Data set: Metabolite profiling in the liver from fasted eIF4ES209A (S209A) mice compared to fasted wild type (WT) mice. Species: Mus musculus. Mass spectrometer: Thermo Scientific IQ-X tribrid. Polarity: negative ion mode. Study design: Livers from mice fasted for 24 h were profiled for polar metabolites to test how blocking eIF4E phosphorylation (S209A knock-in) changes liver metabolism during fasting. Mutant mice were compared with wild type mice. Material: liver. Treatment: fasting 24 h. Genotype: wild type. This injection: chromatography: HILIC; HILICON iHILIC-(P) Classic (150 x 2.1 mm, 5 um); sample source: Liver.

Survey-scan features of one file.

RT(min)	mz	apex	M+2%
3.08	342.135	1.7e4	-
3.08	149.046	1.7e4	-
3.08	295.228	1.7e4	-
3.08	213.077	1.7e4	-
3.08	145.062	1.7e4	-
3.08	133.009	1.7e4	-
3.08	380.679	1.6e4	-
3.08	118.051	1.6e4	-
3.08	487.307	1.6e4	-
3.08	208.986	1.6e4	-
3.08	127.076	1.6e4	-
3.08	136.943	1.6e4	-
3.08	116.025	1.6e4	-
3.08	239.092	1.6e4	-
3.08	205.867	1.5e4	-
3.08	541.265	1.5e4	-
3.08	102.020	1.5e4	-
3.08	126.056	1.5e4	-
3.08	266.103	1.4e4	-
3.08	207.095	1.4e4	-
3.08	133.066	1.3e4	-
3.08	266.115	1.3e4	-
3.10	215.104	1.7e5	-
3.10	85.029	1.3e5	-
3.10	91.030	1.3e5	-
3.10	74.991	1.1e5	-
3.10	102.056	9.3e4	-
3.10	96.970	9.0e4	-
3.10	147.023	9.0e4	-
3.10	157.051	6.5e4	-
3.10	167.017	5.7e4	-
3.10	222.044	5.4e4	-
3.10	100.986	5.4e4	-
3.10	154.087	5.2e4	-
3.10	393.188	5.2e4	-
3.10	156.067	4.9e4	-
3.10	157.123	4.7e4	-
3.10	179.056	4.6e4	-
3.10	184.061	4.5e4	-
3.10	205.160	4.3e4	-
3.10	88.988	4.3e4	-
3.10	219.044	4.2e4	-
3.10	85.004	4.2e4	-
3.10	173.046	3.7e4	-
3.10	90.010	3.2e4	-
3.10	270.073	3.1e4	-
3.10	212.835	3.1e4	-
3.10	171.066	2.7e4	-
3.10	241.072	2.7e4	-
3.10	216.015	2.5e4	-
3.10	135.074	2.4e4	-
3.10	185.057	2.4e4	-
3.10	122.072	2.3e4	-
3.10	103.999	2.3e4	-
3.10	124.040	2.2e4	-
3.10	73.031	2.2e4	-
3.10	404.150	2.2e4	-
3.10	187.061	2.2e4	-
3.10	122.025	2.1e4	-
3.10	84.009	2.1e4	-
3.10	127.897	2.1e4	-
3.10	114.902	2.1e4	-
3.10	377.142	2.1e4	-
3.10	83.014	2.0e4	-
3.10	308.187	2.0e4	-
3.10	147.030	1.9e4	-
3.10	460.176	1.8e4	-
3.10	216.830	1.6e4	-
3.10	152.072	1.6e4	-
3.10	206.047	1.6e4	-
3.10	641.091	1.5e4	-
3.10	231.062	1.5e4	-
3.10	77.014	1.4e4	-
3.10	127.999	1.4e4	-
3.10	243.087	1.4e4	-
3.10	175.025	1.3e4	-
3.10	386.182	1.3e4	-
3.10	309.096	1.3e4	-
3.13	100.040	7.1e4	-
3.13	212.075	4.4e4	-
3.13	161.046	3.4e4	-
3.13	130.087	3.4e4	-
3.13	352.026	3.3e4	-
3.13	124.007	2.9e4	-
3.13	185.046	2.2e4	-
3.13	381.203	1.8e4	-
3.13	185.112	1.4e4	-
3.15	94.981	1.9e5	-
3.15	93.001	1.3e5	-
3.15	377.106	1.1e5	11
3.15	145.014	9.8e4	-
3.15	210.088	5.8e4	-
3.15	188.000	5.3e4	-
3.15	106.981	3.8e4	-
3.15	110.025	2.4e4	-
3.15	330.043	2.4e4	-
3.15	277.119	2.1e4	-
3.15	96.960	2.0e4	-
3.15	91.040	1.7e4	-
3.15	203.974	1.6e4	-
